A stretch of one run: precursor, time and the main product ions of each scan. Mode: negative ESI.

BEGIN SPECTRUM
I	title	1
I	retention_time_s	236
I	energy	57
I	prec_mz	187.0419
ProductMz int
-------------------
58.081    31
61.988    96
71.014    35
92.996    78
99.926    62
115.021   720
116.996   93
119.032   45
141.868   229
142.964   101
159.879   94
166.993   57
187.042   999
END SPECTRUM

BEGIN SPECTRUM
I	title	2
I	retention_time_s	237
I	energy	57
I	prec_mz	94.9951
ProductMz int
-------------------
76.970    151
84.921    143
94.995    999
END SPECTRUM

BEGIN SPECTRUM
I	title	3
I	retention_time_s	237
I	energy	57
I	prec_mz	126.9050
ProductMz int
-------------------
58.452    19
126.905   999
END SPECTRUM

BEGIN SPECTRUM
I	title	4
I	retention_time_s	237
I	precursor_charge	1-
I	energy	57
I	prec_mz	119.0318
ProductMz int
-------------------
75.042    999
100.015   37
101.022   55
119.032   171
END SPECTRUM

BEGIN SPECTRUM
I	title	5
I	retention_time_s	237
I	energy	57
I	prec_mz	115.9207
ProductMz int
-------------------
99.926    939
100.125   83
115.921   999
END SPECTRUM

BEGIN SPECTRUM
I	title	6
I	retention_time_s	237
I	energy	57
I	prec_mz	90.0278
ProductMz int
-------------------
55.747    106
90.028    999
END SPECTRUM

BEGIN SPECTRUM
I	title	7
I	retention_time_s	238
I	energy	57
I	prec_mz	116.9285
ProductMz int
-------------------
73.030    999
99.009    91
99.926    235
116.928   335
END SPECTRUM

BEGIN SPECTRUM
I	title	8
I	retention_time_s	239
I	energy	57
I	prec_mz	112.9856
ProductMz int
-------------------
68.996    999
112.986   41
END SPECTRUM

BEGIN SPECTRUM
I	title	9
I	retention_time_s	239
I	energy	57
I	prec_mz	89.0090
ProductMz int
-------------------
71.014    999
87.009    700
END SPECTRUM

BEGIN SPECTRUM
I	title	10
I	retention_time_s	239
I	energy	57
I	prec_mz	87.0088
ProductMz int
-------------------
50.221    366
53.561    408
70.545    407
75.517    485
75.807    421
87.009    999
END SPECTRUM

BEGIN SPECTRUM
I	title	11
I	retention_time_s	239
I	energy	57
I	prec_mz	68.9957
ProductMz int
-------------------
52.628    52
53.722    51
68.996    999
END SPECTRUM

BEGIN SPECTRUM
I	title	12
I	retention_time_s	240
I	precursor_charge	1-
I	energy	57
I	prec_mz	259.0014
ProductMz int
-------------------
50.796    218
53.681    232
65.585    209
68.996    331
93.590    324
125.739   282
143.543   228
154.358   216
154.992   999
174.999   652
END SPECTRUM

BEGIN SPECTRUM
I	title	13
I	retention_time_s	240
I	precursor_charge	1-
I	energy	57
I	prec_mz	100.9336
ProductMz int
-------------------
52.742    254
93.167    301
100.933   999
END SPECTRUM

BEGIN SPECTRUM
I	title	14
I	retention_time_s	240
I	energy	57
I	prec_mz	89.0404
ProductMz int
-------------------
64.935    171
71.014    999
87.009    769
END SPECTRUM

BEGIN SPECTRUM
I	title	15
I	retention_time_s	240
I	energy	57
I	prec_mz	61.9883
ProductMz int
-------------------
61.988    999
END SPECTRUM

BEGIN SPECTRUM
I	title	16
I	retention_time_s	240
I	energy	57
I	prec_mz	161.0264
ProductMz int
-------------------
132.147   999
142.924   990
145.137   940
END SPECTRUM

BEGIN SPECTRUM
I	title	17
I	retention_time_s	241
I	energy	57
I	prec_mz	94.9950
ProductMz int
-------------------
52.454    110
65.203    126
66.174    119
76.970    256
78.276    117
94.995    999
END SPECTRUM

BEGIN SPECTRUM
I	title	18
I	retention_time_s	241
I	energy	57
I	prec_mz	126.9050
ProductMz int
-------------------
51.169    22
79.296    17
93.685    17
112.452   19
121.684   18
126.905   999
END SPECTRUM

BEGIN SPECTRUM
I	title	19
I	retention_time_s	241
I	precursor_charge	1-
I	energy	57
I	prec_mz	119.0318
ProductMz int
-------------------
75.042    999
101.021   57
119.032   203
END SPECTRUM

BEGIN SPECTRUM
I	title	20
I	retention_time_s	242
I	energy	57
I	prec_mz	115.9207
ProductMz int
-------------------
50.289    61
75.236    80
81.654    80
99.926    874
102.607   66
104.924   66
115.921   999
END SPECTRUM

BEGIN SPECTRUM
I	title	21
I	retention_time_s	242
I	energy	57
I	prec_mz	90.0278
ProductMz int
-------------------
64.616    130
90.028    999
END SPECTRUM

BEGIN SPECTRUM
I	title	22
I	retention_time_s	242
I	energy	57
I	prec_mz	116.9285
ProductMz int
-------------------
73.030    999
99.009    101
99.926    316
116.929   336
END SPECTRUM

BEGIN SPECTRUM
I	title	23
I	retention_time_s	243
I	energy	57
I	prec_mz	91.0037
ProductMz int
-------------------
61.105    999
END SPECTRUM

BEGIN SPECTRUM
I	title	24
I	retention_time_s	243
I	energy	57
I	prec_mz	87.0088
ProductMz int
-------------------
61.308    462
67.260    414
71.400    465
72.629    490
87.009    999
END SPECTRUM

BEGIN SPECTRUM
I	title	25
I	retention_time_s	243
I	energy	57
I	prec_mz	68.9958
ProductMz int
-------------------
50.598    37
53.381    42
62.386    38
68.996    999
END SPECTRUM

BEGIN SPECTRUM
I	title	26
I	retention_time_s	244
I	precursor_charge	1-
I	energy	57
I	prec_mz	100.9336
ProductMz int
-------------------
57.792    317
65.537    289
100.933   999
END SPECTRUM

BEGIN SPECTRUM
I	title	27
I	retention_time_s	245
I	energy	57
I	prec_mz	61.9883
ProductMz int
-------------------
61.988    999
END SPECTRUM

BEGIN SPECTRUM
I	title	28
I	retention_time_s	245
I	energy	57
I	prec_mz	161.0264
ProductMz int
-------------------
142.925   999
END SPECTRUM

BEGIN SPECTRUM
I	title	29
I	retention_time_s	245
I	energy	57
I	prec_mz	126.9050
ProductMz int
-------------------
75.040    17
78.100    20
113.062   23
126.905   999
END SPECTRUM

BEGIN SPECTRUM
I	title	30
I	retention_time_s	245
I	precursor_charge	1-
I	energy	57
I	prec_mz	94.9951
ProductMz int
-------------------
55.406    197
59.678    173
69.132    179
76.970    279
94.995    999
END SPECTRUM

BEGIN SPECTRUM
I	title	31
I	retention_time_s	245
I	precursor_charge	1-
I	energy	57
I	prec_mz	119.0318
ProductMz int
-------------------
75.042    999
100.015   39
101.021   61
119.032   200
END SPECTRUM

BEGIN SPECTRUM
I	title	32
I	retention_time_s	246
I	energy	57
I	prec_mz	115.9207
ProductMz int
-------------------
99.926    465
104.913   72
115.921   999
END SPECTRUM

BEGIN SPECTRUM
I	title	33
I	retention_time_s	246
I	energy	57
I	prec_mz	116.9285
ProductMz int
-------------------
73.030    999
99.009    81
99.926    222
116.929   341
END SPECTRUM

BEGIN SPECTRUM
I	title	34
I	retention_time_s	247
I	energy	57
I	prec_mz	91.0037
ProductMz int
-------------------
75.803    999
END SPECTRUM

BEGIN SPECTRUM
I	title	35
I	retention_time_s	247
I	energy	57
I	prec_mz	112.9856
ProductMz int
-------------------
68.996    999
112.986   34
END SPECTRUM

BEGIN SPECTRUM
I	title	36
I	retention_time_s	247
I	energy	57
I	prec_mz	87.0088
ProductMz int
-------------------
52.431    622
62.195    736
68.231    522
69.885    558
72.226    592
82.365    580
87.009    999
END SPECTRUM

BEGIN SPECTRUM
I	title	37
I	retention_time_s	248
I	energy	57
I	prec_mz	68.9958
ProductMz int
-------------------
50.066    32
50.922    39
68.996    999
END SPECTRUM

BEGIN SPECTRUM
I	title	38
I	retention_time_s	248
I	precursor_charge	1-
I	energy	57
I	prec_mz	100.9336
ProductMz int
-------------------
90.476    365
100.933   999
END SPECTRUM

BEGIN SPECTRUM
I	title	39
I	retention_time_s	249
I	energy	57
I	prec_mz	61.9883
ProductMz int
-------------------
61.988    999
END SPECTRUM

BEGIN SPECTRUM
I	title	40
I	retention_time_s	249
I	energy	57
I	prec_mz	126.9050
ProductMz int
-------------------
100.002   19
126.905   999
END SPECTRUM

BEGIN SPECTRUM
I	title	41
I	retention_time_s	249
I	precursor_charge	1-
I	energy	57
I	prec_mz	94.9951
ProductMz int
-------------------
53.692    180
88.380    149
94.995    999
END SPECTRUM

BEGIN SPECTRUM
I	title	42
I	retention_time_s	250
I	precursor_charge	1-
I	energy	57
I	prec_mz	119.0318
ProductMz int
-------------------
75.042    999
100.015   33
101.021   45
119.032   207
END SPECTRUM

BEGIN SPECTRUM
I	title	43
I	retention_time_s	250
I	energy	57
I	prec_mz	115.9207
ProductMz int
-------------------
51.258    97
99.926    747
115.921   999
END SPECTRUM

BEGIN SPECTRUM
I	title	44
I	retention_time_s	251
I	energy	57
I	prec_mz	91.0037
ProductMz int
-------------------
60.442    999
END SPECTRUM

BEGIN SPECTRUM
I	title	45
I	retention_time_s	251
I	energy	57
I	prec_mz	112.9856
ProductMz int
-------------------
68.996    999
112.986   35
END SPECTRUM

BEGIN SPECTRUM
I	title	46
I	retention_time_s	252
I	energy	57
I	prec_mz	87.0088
ProductMz int
-------------------
53.734    519
87.009    999
END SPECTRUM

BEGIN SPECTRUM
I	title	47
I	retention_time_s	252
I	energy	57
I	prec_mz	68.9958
ProductMz int
-------------------
52.022    40
52.245    37
54.721    37
58.597    40
61.919    40
68.996    999
END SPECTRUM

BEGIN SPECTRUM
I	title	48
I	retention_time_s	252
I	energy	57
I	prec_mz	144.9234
ProductMz int
-------------------
80.996    495
99.926    241
100.933   223
104.921   284
104.995   230
115.921   999
END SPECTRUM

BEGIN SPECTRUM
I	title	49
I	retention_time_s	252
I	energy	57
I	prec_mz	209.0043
ProductMz int
-------------------
202.373   999
END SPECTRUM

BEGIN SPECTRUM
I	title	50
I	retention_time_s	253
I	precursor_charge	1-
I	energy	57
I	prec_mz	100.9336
ProductMz int
-------------------
69.027    580
100.934   999
END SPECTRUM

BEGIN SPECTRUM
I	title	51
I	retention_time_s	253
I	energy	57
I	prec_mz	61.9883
ProductMz int
-------------------
61.988    999
END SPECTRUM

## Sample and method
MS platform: Thermo Q Exactive HF hybrid Orbitrap
Study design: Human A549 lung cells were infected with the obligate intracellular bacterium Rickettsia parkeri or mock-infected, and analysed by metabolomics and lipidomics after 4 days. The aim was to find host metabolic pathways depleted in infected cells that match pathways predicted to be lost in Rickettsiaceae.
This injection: run type: blank
Dataset: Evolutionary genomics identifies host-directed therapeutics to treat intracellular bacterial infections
